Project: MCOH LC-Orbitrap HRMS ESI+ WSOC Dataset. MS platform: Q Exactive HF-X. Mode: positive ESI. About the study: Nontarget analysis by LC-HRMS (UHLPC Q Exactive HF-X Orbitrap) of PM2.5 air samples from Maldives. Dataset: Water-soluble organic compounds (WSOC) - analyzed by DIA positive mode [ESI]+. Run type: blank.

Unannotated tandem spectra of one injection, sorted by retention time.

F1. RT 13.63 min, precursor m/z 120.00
{50.015 , 46 / 51.023 , 49 / 53.002 , 67 / 53.039 , 68 / 55.018 , 41 / 55.055 , 205 / 56.050 , 69 / 58.029 , 147 / 58.065 , 999 / 59.049 , 799 / 59.061 , 254 / 59.073 , 775 / 60.045 , 667 / 62.929 , 200 / 64.927 , 88 / 65.039 , 101 / 67.054 , 134 / 69.034 , 60 / 69.070 , 272 / 79.059 , 142 / 81.077 , 86 / 91.059 , 172 / 93.074 , 42 / 95.053 , 60 / 96.049 , 48 / 98.987 , 119 / 100.079 , 288 / 105.071 , 53 / 112.099 , 66 / 113.107 , 42 / 114.091 , 49 / 118.086 , 616}

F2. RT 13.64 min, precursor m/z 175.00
{51.023 , 91 / 53.039 , 111 / 55.054 , 306 / 57.070 , 93 / 58.065 , 170 / 59.061 , 212 / 62.929 , 736 / 63.023 , 72 / 63.929 , 96 / 64.927 , 326 / 65.039 , 160 / 67.054 , 156 / 68.050 , 90 / 69.070 , 103 / 72.044 , 123 / 79.059 , 133 / 81.077 , 189 / 83.093 , 385 / 87.050 , 190 / 91.059 , 245 / 93.074 , 146 / 95.053 , 127 / 95.090 , 126 / 100.115 , 167 / 105.046 , 81 / 105.071 , 130 / 107.087 , 111 / 115.054 , 87 / 118.086 , 499 / 119.085 , 85 / 121.101 , 71 / 121.966 , 122 / 135.044 , 216 / 138.993 , 999 / 140.991 , 446 / 167.154 , 126}

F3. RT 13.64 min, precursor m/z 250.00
{51.023 , 145 / 53.039 , 229 / 55.055 , 259 / 57.070 , 172 / 59.061 , 788 / 62.929 , 198 / 65.039 , 236 / 67.054 , 200 / 68.050 , 435 / 69.070 , 522 / 77.041 , 119 / 79.059 , 258 / 81.077 , 204 / 83.093 , 120 / 87.050 , 685 / 91.059 , 436 / 93.074 , 253 / 95.053 , 305 / 95.090 , 220 / 97.068 , 289 / 105.046 , 199 / 105.071 , 123 / 107.087 , 159 / 109.101 , 123 / 115.054 , 200 / 115.075 , 489 / 119.085 , 114 / 121.101 , 119 / 128.062 , 129 / 128.953 , 233 / 129.091 , 226 / 154.159 , 358 / 165.055 , 116 / 195.185 , 999 / 196.189 , 134 / 218.211 , 147}

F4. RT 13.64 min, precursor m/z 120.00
{53.003 , 55 / 53.039 , 60 / 55.018 , 40 / 55.055 , 187 / 56.050 , 49 / 58.029 , 126 / 58.065 , 999 / 59.049 , 681 / 59.061 , 272 / 59.073 , 798 / 60.045 , 546 / 62.929 , 256 / 64.927 , 105 / 65.039 , 77 / 67.054 , 131 / 69.034 , 64 / 69.070 , 252 / 79.059 , 116 / 79.960 , 41 / 81.077 , 80 / 91.059 , 155 / 93.074 , 46 / 95.053 , 54 / 96.049 , 48 / 98.987 , 122 / 100.079 , 307 / 105.046 , 44 / 105.071 , 58 / 112.099 , 68 / 113.107 , 57 / 118.086 , 636}

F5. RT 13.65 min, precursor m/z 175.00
{51.023 , 99 / 53.039 , 107 / 55.054 , 319 / 57.070 , 94 / 58.065 , 173 / 59.061 , 273 / 62.929 , 543 / 63.929 , 106 / 64.927 , 236 / 65.039 , 157 / 67.054 , 165 / 68.050 , 107 / 69.070 , 102 / 72.044 , 129 / 73.076 , 85 / 79.059 , 133 / 81.077 , 195 / 83.093 , 395 / 87.050 , 169 / 91.059 , 270 / 93.074 , 136 / 95.053 , 134 / 95.090 , 127 / 100.115 , 191 / 105.071 , 129 / 107.087 , 114 / 109.101 , 79 / 115.054 , 81 / 118.086 , 539 / 119.085 , 81 / 121.966 , 115 / 135.044 , 214 / 138.993 , 999 / 140.991 , 453 / 153.008 , 74 / 167.154 , 123}

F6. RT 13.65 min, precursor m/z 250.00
{53.039 , 212 / 55.055 , 265 / 57.070 , 190 / 59.061 , 763 / 62.929 , 151 / 65.039 , 218 / 67.054 , 180 / 68.050 , 391 / 69.070 , 524 / 79.059 , 267 / 81.077 , 218 / 83.093 , 126 / 87.050 , 551 / 88.082 , 194 / 91.059 , 432 / 93.074 , 278 / 95.053 , 292 / 95.090 , 245 / 97.068 , 318 / 105.046 , 199 / 105.071 , 121 / 106.087 , 125 / 107.087 , 148 / 109.101 , 134 / 115.054 , 192 / 115.075 , 497 / 121.065 , 118 / 121.101 , 130 / 128.062 , 123 / 128.953 , 245 / 129.091 , 253 / 154.159 , 364 / 165.055 , 121 / 195.185 , 999 / 196.189 , 135 / 218.211 , 485}

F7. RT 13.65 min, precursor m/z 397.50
{55.055 , 43 / 59.061 , 999 / 69.070 , 58 / 73.065 , 67 / 79.059 , 62 / 89.066 , 72 / 91.059 , 57 / 96.085 , 59 / 105.071 , 42 / 114.091 , 117 / 115.075 , 41 / 128.953 , 99 / 133.086 , 82 / 322.249 , 47 / 340.259 , 44}

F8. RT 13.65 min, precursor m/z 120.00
{50.015 , 43 / 51.023 , 47 / 53.003 , 71 / 53.039 , 72 / 55.018 , 43 / 55.055 , 209 / 56.050 , 61 / 57.070 , 40 / 58.029 , 166 / 58.065 , 999 / 59.049 , 989 / 59.061 , 206 / 59.073 , 737 / 60.045 , 659 / 62.929 , 178 / 64.927 , 75 / 65.039 , 84 / 67.054 , 124 / 69.034 , 77 / 69.070 , 277 / 79.059 , 146 / 81.077 , 79 / 91.059 , 190 / 93.074 , 41 / 95.053 , 68 / 96.049 , 62 / 98.988 , 130 / 100.079 , 314 / 105.046 , 45 / 105.071 , 55 / 112.099 , 62 / 113.107 , 43 / 118.086 , 633}

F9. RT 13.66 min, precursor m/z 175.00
{51.023 , 117 / 53.039 , 114 / 55.055 , 331 / 57.070 , 95 / 58.065 , 198 / 59.061 , 248 / 62.929 , 764 / 63.929 , 114 / 64.927 , 369 / 65.039 , 184 / 67.054 , 185 / 68.050 , 102 / 69.070 , 116 / 72.044 , 148 / 79.059 , 137 / 81.077 , 215 / 83.093 , 430 / 87.050 , 163 / 91.059 , 290 / 93.074 , 159 / 95.053 , 145 / 95.090 , 140 / 97.068 , 88 / 100.115 , 188 / 105.046 , 93 / 105.071 , 152 / 107.087 , 132 / 109.101 , 87 / 115.054 , 101 / 118.086 , 622 / 119.086 , 94 / 121.966 , 107 / 135.044 , 234 / 138.993 , 999 / 140.991 , 429 / 167.154 , 126}

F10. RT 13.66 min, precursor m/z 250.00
{53.039 , 256 / 55.055 , 317 / 57.070 , 259 / 59.061 , 906 / 62.929 , 145 / 65.039 , 267 / 67.054 , 215 / 68.050 , 373 / 69.070 , 525 / 70.065 , 165 / 71.086 , 150 / 77.041 , 132 / 79.059 , 276 / 81.077 , 238 / 83.093 , 136 / 87.050 , 495 / 88.082 , 379 / 91.059 , 450 / 93.074 , 288 / 95.053 , 297 / 95.090 , 308 / 97.068 , 282 / 105.046 , 197 / 106.087 , 214 / 107.087 , 157 / 109.101 , 138 / 115.054 , 181 / 115.075 , 440 / 121.065 , 133 / 121.101 , 142 / 128.953 , 250 / 129.091 , 203 / 154.159 , 283 / 195.186 , 790 / 200.201 , 210 / 218.211 , 999}

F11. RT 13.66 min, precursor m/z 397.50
{55.055 , 42 / 59.061 , 999 / 69.070 , 65 / 73.065 , 72 / 79.059 , 63 / 89.066 , 66 / 91.059 , 52 / 96.085 , 57 / 105.071 , 44 / 114.091 , 110 / 128.953 , 101 / 133.086 , 79 / 322.249 , 44 / 340.259 , 45}

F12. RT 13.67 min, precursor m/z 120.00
{50.015 , 56 / 51.023 , 56 / 53.003 , 70 / 53.039 , 83 / 55.018 , 40 / 55.055 , 223 / 56.050 , 60 / 57.070 , 45 / 58.029 , 165 / 58.065 , 999 / 59.049 , 993 / 59.061 , 238 / 59.073 , 764 / 60.045 , 725 / 62.929 , 179 / 64.927 , 74 / 65.039 , 92 / 67.054 , 142 / 69.034 , 79 / 69.070 , 252 / 79.059 , 141 / 80.054 , 40 / 81.077 , 90 / 91.059 , 205 / 93.074 , 46 / 95.053 , 76 / 96.049 , 44 / 98.987 , 128 / 100.079 , 345 / 105.046 , 49 / 105.071 , 54 / 112.099 , 64 / 113.107 , 46 / 114.091 , 42 / 118.086 , 574}

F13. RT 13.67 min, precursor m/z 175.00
{51.023 , 133 / 53.039 , 150 / 55.055 , 391 / 57.070 , 110 / 58.065 , 250 / 59.061 , 282 / 62.929 , 624 / 63.929 , 139 / 64.927 , 314 / 65.039 , 236 / 67.054 , 215 / 69.070 , 145 / 72.044 , 202 / 79.059 , 186 / 81.077 , 250 / 83.093 , 494 / 87.050 , 179 / 91.059 , 337 / 93.074 , 185 / 95.053 , 182 / 95.090 , 164 / 100.115 , 213 / 105.046 , 122 / 105.071 , 178 / 107.087 , 167 / 109.065 , 106 / 109.101 , 121 / 115.054 , 129 / 117.070 , 112 / 118.086 , 680 / 119.085 , 109 / 121.966 , 111 / 135.044 , 284 / 138.993 , 999 / 140.991 , 428 / 167.154 , 139}

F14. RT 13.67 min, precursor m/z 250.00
{53.039 , 147 / 55.055 , 169 / 57.070 , 166 / 59.061 , 516 / 62.929 , 113 / 65.039 , 162 / 67.054 , 133 / 68.050 , 188 / 69.070 , 267 / 70.065 , 136 / 71.086 , 116 / 79.059 , 180 / 81.077 , 150 / 83.093 , 91 / 87.050 , 274 / 88.082 , 358 / 91.059 , 288 / 93.074 , 178 / 95.053 , 180 / 95.090 , 191 / 97.068 , 140 / 102.094 , 128 / 105.046 , 130 / 106.087 , 233 / 107.087 , 102 / 109.101 , 103 / 115.054 , 145 / 115.075 , 199 / 121.065 , 92 / 121.101 , 91 / 128.953 , 165 / 154.159 , 147 / 195.186 , 419 / 200.201 , 211 / 218.211 , 999 / 219.215 , 139}

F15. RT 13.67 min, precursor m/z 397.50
{55.055 , 43 / 59.061 , 999 / 69.070 , 61 / 73.065 , 83 / 79.059 , 64 / 89.066 , 75 / 91.059 , 55 / 96.085 , 65 / 105.071 , 50 / 114.091 , 117 / 115.075 , 42 / 128.953 , 102 / 133.086 , 83 / 322.249 , 43 / 340.259 , 44}

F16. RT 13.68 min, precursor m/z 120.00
{50.015 , 52 / 51.023 , 48 / 53.003 , 72 / 53.039 , 74 / 55.018 , 44 / 55.055 , 196 / 56.050 , 60 / 58.029 , 150 / 58.065 , 999 / 59.049 , 792 / 59.061 , 243 / 59.073 , 751 / 60.045 , 634 / 62.929 , 212 / 62.982 , 40 / 64.927 , 100 / 65.039 , 88 / 67.054 , 141 / 69.034 , 66 / 69.070 , 171 / 79.059 , 127 / 80.054 , 40 / 81.077 , 79 / 91.059 , 177 / 93.074 , 40 / 95.053 , 72 / 96.049 , 55 / 98.988 , 133 / 100.079 , 307 / 105.046 , 48 / 105.071 , 55 / 112.099 , 62 / 113.107 , 47 / 118.086 , 624}

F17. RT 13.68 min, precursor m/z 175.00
{51.023 , 114 / 53.039 , 126 / 55.055 , 334 / 57.070 , 91 / 58.065 , 230 / 59.061 , 261 / 62.929 , 804 / 63.929 , 108 / 64.927 , 383 / 65.039 , 208 / 67.054 , 180 / 69.070 , 127 / 72.044 , 144 / 79.059 , 161 / 81.077 , 229 / 83.093 , 437 / 87.050 , 119 / 91.059 , 297 / 93.074 , 157 / 95.053 , 149 / 95.090 , 151 / 100.115 , 197 / 105.035 , 88 / 105.046 , 90 / 105.071 , 144 / 107.087 , 120 / 115.054 , 100 / 117.070 , 105 / 118.086 , 639 / 119.049 , 90 / 119.085 , 88 / 121.966 , 129 / 135.044 , 226 / 138.993 , 999 / 140.991 , 456 / 167.154 , 122}

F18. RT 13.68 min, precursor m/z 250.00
{53.039 , 96 / 55.055 , 121 / 57.070 , 144 / 59.061 , 411 / 65.039 , 112 / 67.054 , 86 / 68.050 , 116 / 69.070 , 162 / 70.065 , 131 / 71.086 , 102 / 79.059 , 122 / 81.077 , 108 / 83.093 , 65 / 87.050 , 191 / 88.082 , 333 / 91.059 , 220 / 93.074 , 127 / 95.053 , 126 / 95.090 , 162 / 97.068 , 93 / 102.094 , 109 / 105.046 , 82 / 105.071 , 60 / 106.087 , 226 / 107.087 , 63 / 109.101 , 64 / 115.054 , 94 / 115.075 , 111 / 121.065 , 60 / 121.101 , 63 / 128.953 , 121 / 154.159 , 83 / 195.185 , 237 / 200.201 , 201 / 218.211 , 999 / 219.215 , 128}

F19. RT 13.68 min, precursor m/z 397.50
{55.055 , 43 / 59.061 , 999 / 69.070 , 61 / 73.065 , 100 / 79.059 , 58 / 89.066 , 76 / 91.059 , 48 / 96.085 , 54 / 105.071 , 52 / 114.091 , 105 / 128.953 , 86 / 133.086 , 89}

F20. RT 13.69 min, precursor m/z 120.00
{50.015 , 40 / 51.023 , 40 / 53.003 , 56 / 53.039 , 80 / 55.018 , 48 / 55.055 , 210 / 56.050 , 56 / 58.029 , 161 / 58.065 , 999 / 59.049 , 882 / 59.061 , 229 / 59.073 , 796 / 60.045 , 666 / 62.929 , 181 / 64.927 , 87 / 65.039 , 98 / 67.054 , 137 / 69.034 , 72 / 69.070 , 191 / 71.049 , 40 / 79.059 , 136 / 81.077 , 84 / 91.059 , 197 / 93.074 , 43 / 95.053 , 69 / 96.049 , 52 / 98.987 , 135 / 100.079 , 330 / 105.046 , 50 / 105.071 , 57 / 112.099 , 60 / 113.107 , 47 / 114.091 , 40 / 118.086 , 630}

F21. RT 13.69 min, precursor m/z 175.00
{51.023 , 138 / 53.039 , 149 / 55.055 , 367 / 57.070 , 107 / 58.065 , 209 / 59.061 , 269 / 62.929 , 853 / 63.929 , 131 / 64.927 , 393 / 65.039 , 217 / 67.054 , 194 / 69.070 , 135 / 72.044 , 163 / 79.059 , 173 / 81.077 , 294 / 83.093 , 467 / 87.050 , 124 / 91.059 , 318 / 93.074 , 177 / 95.053 , 154 / 95.090 , 179 / 100.115 , 205 / 105.046 , 101 / 105.071 , 163 / 107.087 , 131 / 109.065 , 99 / 109.101 , 108 / 115.054 , 130 / 118.086 , 684 / 119.049 , 134 / 119.085 , 97 / 121.966 , 105 / 135.044 , 284 / 138.993 , 999 / 140.991 , 448 / 167.154 , 113}

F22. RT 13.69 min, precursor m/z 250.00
{53.039 , 92 / 55.055 , 112 / 57.070 , 134 / 59.061 , 331 / 65.039 , 113 / 67.054 , 90 / 68.050 , 99 / 69.070 , 123 / 70.065 , 124 / 71.086 , 104 / 79.059 , 121 / 81.077 , 110 / 83.093 , 61 / 87.050 , 169 / 88.082 , 341 / 91.059 , 213 / 93.074 , 116 / 95.053 , 120 / 95.090 , 130 / 97.068 , 77 / 102.094 , 105 / 105.046 , 85 / 105.071 , 59 / 106.087 , 226 / 107.087 , 75 / 109.101 , 64 / 115.054 , 90 / 115.075 , 81 / 121.065 , 60 / 121.101 , 64 / 128.953 , 112 / 154.159 , 66 / 195.186 , 181 / 200.201 , 200 / 218.211 , 999 / 219.215 , 132}

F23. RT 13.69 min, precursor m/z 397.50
{55.055 , 46 / 59.061 , 999 / 69.070 , 73 / 73.065 , 115 / 79.059 , 64 / 89.066 , 90 / 91.059 , 59 / 96.085 , 65 / 105.071 , 74 / 114.091 , 122 / 115.075 , 41 / 128.953 , 118 / 133.086 , 97 / 322.249 , 49 / 340.259 , 45}

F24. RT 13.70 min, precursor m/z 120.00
{50.015 , 48 / 51.023 , 51 / 53.003 , 66 / 53.039 , 71 / 55.018 , 51 / 55.055 , 207 / 56.050 , 67 / 57.070 , 44 / 58.029 , 154 / 58.065 , 999 / 59.049 , 778 / 59.061 , 250 / 59.073 , 779 / 60.045 , 719 / 62.929 , 215 / 64.927 , 120 / 65.039 , 103 / 67.054 , 145 / 69.034 , 76 / 69.070 , 181 / 70.065 , 47 / 71.049 , 52 / 79.059 , 147 / 81.077 , 89 / 91.059 , 219 / 93.074 , 54 / 95.053 , 72 / 96.049 , 58 / 98.988 , 136 / 100.079 , 327 / 105.046 , 59 / 105.071 , 65 / 112.099 , 66 / 113.107 , 50 / 114.091 , 48 / 118.086 , 652}

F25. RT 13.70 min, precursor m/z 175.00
{51.023 , 148 / 53.039 , 156 / 55.055 , 383 / 57.070 , 122 / 58.065 , 256 / 59.061 , 298 / 62.929 , 653 / 63.929 , 147 / 64.927 , 325 / 65.039 , 269 / 67.054 , 227 / 68.050 , 103 / 69.070 , 155 / 72.044 , 196 / 79.059 , 183 / 81.077 , 320 / 83.093 , 455 / 87.050 , 136 / 91.059 , 379 / 93.074 , 183 / 95.053 , 182 / 95.090 , 182 / 100.115 , 201 / 105.071 , 192 / 107.087 , 169 / 109.065 , 104 / 109.101 , 113 / 115.054 , 124 / 118.086 , 661 / 119.049 , 188 / 119.085 , 103 / 121.966 , 115 / 135.044 , 301 / 138.993 , 999 / 140.991 , 462 / 167.154 , 110}

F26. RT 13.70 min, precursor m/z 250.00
{53.039 , 100 / 55.055 , 102 / 57.070 , 142 / 59.061 , 382 / 62.929 , 103 / 65.039 , 113 / 67.054 , 89 / 68.050 , 91 / 69.070 , 122 / 70.065 , 130 / 71.086 , 110 / 79.059 , 122 / 81.077 , 114 / 83.093 , 63 / 87.050 , 169 / 88.082 , 330 / 91.059 , 225 / 93.074 , 128 / 95.053 , 122 / 95.090 , 145 / 97.068 , 75 / 102.094 , 103 / 105.046 , 83 / 105.071 , 62 / 106.087 , 236 / 107.087 , 76 / 109.101 , 76 / 115.054 , 83 / 115.075 , 68 / 121.065 , 64 / 121.101 , 66 / 128.953 , 118 / 195.186 , 145 / 200.201 , 205 / 218.211 , 999 / 219.215 , 138}

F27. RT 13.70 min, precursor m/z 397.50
{55.055 , 45 / 59.061 , 999 / 69.070 , 68 / 73.065 , 119 / 79.059 , 67 / 87.050 , 41 / 89.066 , 85 / 91.059 , 55 / 96.085 , 58 / 105.071 , 65 / 114.091 , 110 / 128.953 , 98 / 133.086 , 84 / 322.249 , 41}

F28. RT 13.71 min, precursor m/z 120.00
{51.023 , 46 / 53.002 , 66 / 53.039 , 72 / 55.055 , 182 / 56.050 , 56 / 58.029 , 139 / 58.065 , 999 / 59.049 , 684 / 59.061 , 203 / 59.073 , 753 / 60.045 , 625 / 62.929 , 145 / 64.927 , 72 / 65.039 , 86 / 67.054 , 114 / 69.034 , 63 / 69.070 , 161 / 79.059 , 121 / 79.960 , 43 / 81.077 , 85 / 91.059 , 189 / 93.074 , 47 / 95.053 , 62 / 96.049 , 45 / 98.987 , 117 / 100.079 , 278 / 105.046 , 50 / 105.071 , 43 / 112.099 , 61 / 118.086 , 572}

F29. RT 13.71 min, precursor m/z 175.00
{51.023 , 126 / 53.039 , 137 / 55.055 , 409 / 57.070 , 111 / 58.065 , 222 / 59.061 , 293 / 62.929 , 815 / 63.023 , 93 / 63.929 , 134 / 64.927 , 333 / 65.039 , 238 / 67.054 , 206 / 69.070 , 133 / 72.044 , 173 / 79.059 , 188 / 81.077 , 281 / 83.093 , 464 / 87.050 , 118 / 91.059 , 335 / 93.074 , 166 / 95.053 , 159 / 95.090 , 171 / 100.115 , 180 / 105.046 , 93 / 105.071 , 165 / 107.087 , 156 / 109.065 , 101 / 109.101 , 106 / 115.054 , 109 / 118.086 , 611 / 119.049 , 179 / 119.086 , 107 / 121.966 , 125 / 135.044 , 262 / 138.993 , 999 / 140.991 , 460}

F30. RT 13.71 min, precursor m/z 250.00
{53.039 , 130 / 55.055 , 136 / 57.070 , 160 / 59.061 , 432 / 65.039 , 138 / 67.054 , 114 / 68.050 , 88 / 69.070 , 129 / 70.065 , 138 / 71.086 , 114 / 77.041 , 73 / 79.059 , 150 / 81.077 , 136 / 83.093 , 83 / 87.050 , 210 / 88.082 , 351 / 91.059 , 279 / 93.074 , 171 / 95.053 , 152 / 95.090 , 161 / 97.068 , 76 / 102.094 , 109 / 105.046 , 110 / 105.071 , 79 / 106.087 , 238 / 107.087 , 84 / 109.101 , 90 / 115.054 , 116 / 121.065 , 78 / 121.101 , 84 / 128.953 , 154 / 165.055 , 75 / 195.185 , 128 / 200.201 , 201 / 218.211 , 999 / 219.215 , 122}

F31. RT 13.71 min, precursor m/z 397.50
{55.055 , 44 / 59.061 , 999 / 69.070 , 72 / 73.065 , 102 / 79.059 , 64 / 89.066 , 81 / 91.059 , 51 / 96.085 , 64 / 105.071 , 72 / 114.091 , 120 / 128.953 , 107 / 133.086 , 86 / 322.249 , 46 / 340.259 , 45}

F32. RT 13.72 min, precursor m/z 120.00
{50.015 , 41 / 53.003 , 69 / 53.039 , 66 / 55.018 , 51 / 55.055 , 187 / 56.050 , 65 / 57.070 , 41 / 58.029 , 140 / 58.065 , 999 / 59.049 , 750 / 59.061 , 217 / 59.073 , 773 / 60.045 , 708 / 62.929 , 215 / 64.927 , 92 / 65.039 , 109 / 67.054 , 144 / 69.034 , 69 / 69.070 , 210 / 71.049 , 40 / 79.059 , 128 / 81.077 , 81 / 91.059 , 225 / 93.074 , 52 / 95.053 , 73 / 96.049 , 50 / 98.988 , 117 / 100.079 , 281 / 105.046 , 51 / 105.071 , 65 / 112.099 , 64 / 113.107 , 51 / 118.086 , 609}

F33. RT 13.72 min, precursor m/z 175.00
{51.023 , 113 / 53.039 , 116 / 55.054 , 331 / 57.070 , 91 / 58.065 , 208 / 59.061 , 261 / 62.929 , 928 / 63.929 , 110 / 64.927 , 421 / 65.039 , 223 / 67.054 , 160 / 69.070 , 122 / 72.044 , 148 / 73.076 , 79 / 79.059 , 153 / 81.077 , 231 / 83.093 , 393 / 87.050 , 102 / 91.059 , 281 / 93.074 , 134 / 95.053 , 151 / 95.090 , 147 / 97.068 , 76 / 100.115 , 180 / 105.046 , 83 / 105.071 , 136 / 107.087 , 105 / 109.101 , 92 / 115.054 , 91 / 118.086 , 536 / 119.049 , 165 / 119.085 , 81 / 121.966 , 122 / 135.044 , 210 / 138.993 , 999 / 140.991 , 458}

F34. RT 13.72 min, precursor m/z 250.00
{53.039 , 131 / 55.055 , 152 / 57.070 , 172 / 59.061 , 579 / 62.929 , 101 / 65.039 , 159 / 67.054 , 119 / 68.050 , 95 / 69.070 , 156 / 70.065 , 140 / 71.086 , 109 / 79.059 , 183 / 81.077 , 171 / 83.093 , 98 / 87.050 , 238 / 88.082 , 369 / 91.059 , 308 / 93.074 , 196 / 95.053 , 197 / 95.090 , 206 / 97.068 , 90 / 102.094 , 134 / 105.046 , 115 / 106.087 , 245 / 107.087 , 99 / 109.101 , 107 / 115.054 , 121 / 121.065 , 97 / 121.101 , 89 / 128.062 , 87 / 128.953 , 184 / 165.055 , 92 / 195.185 , 136 / 200.201 , 198 / 218.211 , 999 / 219.215 , 128}

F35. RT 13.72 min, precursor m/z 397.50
{55.055 , 46 / 59.061 , 999 / 69.070 , 74 / 73.065 , 85 / 79.059 , 65 / 87.050 , 42 / 89.066 , 74 / 91.059 , 51 / 96.085 , 58 / 105.071 , 57 / 114.091 , 119 / 128.953 , 111 / 133.086 , 72}

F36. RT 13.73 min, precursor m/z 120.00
{50.015 , 56 / 51.023 , 49 / 53.003 , 68 / 53.039 , 72 / 55.018 , 46 / 55.055 , 194 / 56.050 , 54 / 58.029 , 143 / 58.065 , 999 / 59.049 , 553 / 59.061 , 227 / 59.073 , 810 / 60.045 , 639 / 62.929 , 209 / 64.927 , 92 / 65.039 , 97 / 67.054 , 143 / 69.034 , 79 / 69.070 , 194 / 71.049 , 43 / 79.059 , 135 / 81.077 , 85 / 91.059 , 200 / 95.053 , 58 / 96.049 , 43 / 98.988 , 118 / 100.079 , 315 / 105.046 , 49 / 105.071 , 64 / 112.099 , 68 / 113.107 , 45 / 114.091 , 42 / 118.086 , 597}

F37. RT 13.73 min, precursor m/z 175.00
{51.023 , 123 / 53.039 , 115 / 55.055 , 324 / 57.070 , 88 / 58.065 , 187 / 59.061 , 248 / 62.929 , 577 / 63.929 , 125 / 64.927 , 272 / 65.039 , 219 / 67.054 , 152 / 69.070 , 120 / 72.044 , 136 / 73.076 , 80 / 79.059 , 141 / 81.077 , 214 / 83.093 , 381 / 87.050 , 87 / 91.059 , 274 / 93.074 , 134 / 95.053 , 134 / 95.090 , 136 / 100.115 , 168 / 105.071 , 133 / 107.087 , 108 / 109.065 , 84 / 109.101 , 86 / 115.054 , 90 / 118.086 , 558 / 119.049 , 144 / 119.085 , 81 / 121.966 , 122 / 135.044 , 216 / 138.993 , 999 / 140.991 , 457 / 167.154 , 84}

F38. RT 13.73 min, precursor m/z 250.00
{53.039 , 176 / 55.055 , 186 / 57.070 , 184 / 59.061 , 641 / 62.929 , 121 / 65.039 , 230 / 67.054 , 167 / 68.050 , 116 / 69.070 , 176 / 70.065 , 138 / 71.086 , 115 / 79.059 , 235 / 81.077 , 222 / 83.093 , 119 / 87.050 , 302 / 88.082 , 363 / 91.059 , 415 / 93.074 , 263 / 95.053 , 237 / 95.090 , 251 / 97.068 , 115 / 102.094 , 130 / 105.046 , 147 / 105.071 , 115 / 106.087 , 229 / 107.087 , 132 / 109.101 , 134 / 115.054 , 171 / 121.065 , 119 / 121.101 , 128 / 128.953 , 260 / 165.055 , 118 / 195.185 , 124 / 200.201 , 197 / 218.211 , 999 / 219.215 , 120}

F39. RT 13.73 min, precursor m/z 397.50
{59.061 , 999 / 69.070 , 71 / 73.065 , 75 / 79.059 , 64 / 89.066 , 71 / 91.059 , 49 / 96.085 , 60 / 105.071 , 48 / 114.091 , 111 / 128.953 , 101 / 133.086 , 66 / 322.249 , 41 / 340.259 , 43}

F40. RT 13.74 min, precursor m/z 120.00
{50.015 , 56 / 51.023 , 49 / 53.003 , 69 / 53.039 , 70 / 55.018 , 44 / 55.055 , 208 / 56.050 , 62 / 58.029 , 142 / 58.065 , 999 / 59.049 , 544 / 59.061 , 274 / 59.073 , 746 / 60.045 , 683 / 62.929 , 220 / 62.982 , 46 / 64.927 , 103 / 65.039 , 105 / 67.054 , 150 / 69.034 , 74 / 69.070 , 224 / 70.065 , 48 / 71.049 , 49 / 79.059 , 143 / 81.077 , 79 / 91.059 , 210 / 93.074 , 58 / 95.053 , 80 / 96.049 , 54 / 98.988 , 127 / 100.079 , 318 / 105.046 , 59 / 105.071 , 72 / 112.099 , 65 / 113.107 , 58 / 114.091 , 58 / 118.086 , 648}
